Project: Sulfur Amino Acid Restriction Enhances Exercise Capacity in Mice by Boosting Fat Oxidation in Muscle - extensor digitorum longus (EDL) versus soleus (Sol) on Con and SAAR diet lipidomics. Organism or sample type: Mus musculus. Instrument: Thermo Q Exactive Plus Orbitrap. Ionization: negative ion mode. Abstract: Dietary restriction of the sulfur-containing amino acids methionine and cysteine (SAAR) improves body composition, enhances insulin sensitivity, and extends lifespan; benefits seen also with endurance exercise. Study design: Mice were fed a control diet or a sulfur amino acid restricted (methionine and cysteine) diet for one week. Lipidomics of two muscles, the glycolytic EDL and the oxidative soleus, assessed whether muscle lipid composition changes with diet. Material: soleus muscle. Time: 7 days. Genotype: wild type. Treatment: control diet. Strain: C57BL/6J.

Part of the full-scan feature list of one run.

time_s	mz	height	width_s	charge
504	698.426	1.4e5	20	-
504	874.472	1.3e5	41	-
504	445.296	1.3e5	13	-
505	411.348	7.0e5	11	1
505	331.265	3.4e5	10	-
505	357.208	3.3e5	8	-
505	528.390	2.7e5	11	1
505	534.380	2.5e5	8	-
505	351.173	1.5e5	43	-
505	620.357	1.5e5	14	-
505	824.509	1.4e5	6	-
505	581.443	1.3e5	84	-
507	427.343	6.3e5	15	-
507	453.359	5.5e5	29	1
507	664.383	3.1e5	13	1
507	411.179	1.6e5	8	-
508	510.380	1.2e6	10	1
508	341.306	1.1e6	11	1
508	341.213	4.7e5	10	1
508	441.359	4.3e5	17	1
508	421.333	3.0e5	15	1
508	690.399	2.0e5	15	-
508	450.359	1.9e5	8	-
508	200.174	1.5e5	10	-
508	413.364	1.5e5	21	-
508	680.379	1.4e5	17	-
508	664.419	1.4e5	7	-
508	419.280	1.3e5	76	-
510	345.243	3.6e5	24	1
510	682.395	1.8e5	10	-
510	666.399	1.4e5	18	-
511	421.294	4.5e5	11	1
511	793.439	2.2e5	14	1
511	412.342	2.1e5	11	-
511	357.301	1.6e5	8	-
511	407.208	1.4e5	7	-
512	428.337	6.1e5	10	1
512	687.412	5.7e5	11	1
512	723.389	3.1e5	11	1
512	375.267	2.4e5	11	-
512	598.373	2.3e5	7	1
512	704.415	1.6e5	21	-
512	269.155	1.5e5	10	-
514	662.366	4.4e5	10	1
514	506.326	4.1e5	10	1
514	556.319	2.0e5	11	-
515	391.285	2.4e5	21	1
515	562.316	2.1e5	13	-
515	460.283	1.8e5	8	1
515	295.265	1.5e5	11	-
515	578.311	1.3e5	13	-
517	351.291	3.9e5	13	1
517	291.197	2.5e5	10	-
517	235.170	1.8e5	29	-
517	669.401	1.7e5	13	-
517	608.358	1.6e5	10	-
518	297.406	2.1e5	38	-
518	445.309	1.7e5	13	-
518	425.364	1.4e5	28	-
518	537.416	1.3e5	101	-
519	355.322	5.8e5	11	1
519	341.270	5.5e5	18	1
519	493.390	2.3e5	38	-
519	472.328	1.4e5	11	-
519	916.482	1.4e5	38	-
521	205.160	4.8e5	10	-
521	353.189	3.0e5	17	1
521	264.161	1.7e5	18	-
521	734.414	1.5e5	8	-
522	478.294	7.1e5	18	1
522	223.170	5.1e5	21	-
522	333.244	4.5e5	13	1
522	671.417	3.2e5	10	1
522	960.546	2.7e5	43	1
522	982.478	1.7e5	28	1
522	707.394	1.7e5	10	1
522	506.289	1.6e5	7	-
522	358.239	1.4e5	7	-
524	538.352	5.7e5	8	1
524	540.368	4.9e5	10	-
524	355.228	4.1e5	14	1
524	528.309	1.4e5	8	-
525	568.362	8.0e5	10	1
525	497.385	8.0e5	13	1
525	365.233	6.8e5	8	1
525	353.174	4.8e5	10	-
525	585.218	3.0e5	10	1
525	297.077	1.9e5	34	-
525	473.341	1.4e5	11	-
525	295.189	1.3e5	10	-
526	380.223	6.3e5	10	1
526	333.221	4.4e5	13	1
526	301.181	2.1e5	13	-
526	944.551	1.6e5	62	1
528	467.374	9.9e5	14	1
528	426.359	5.4e5	10	-
528	247.170	4.8e5	11	1
528	220.147	4.6e5	14	-
528	568.384	3.5e5	10	1
528	442.390	3.3e5	10	-
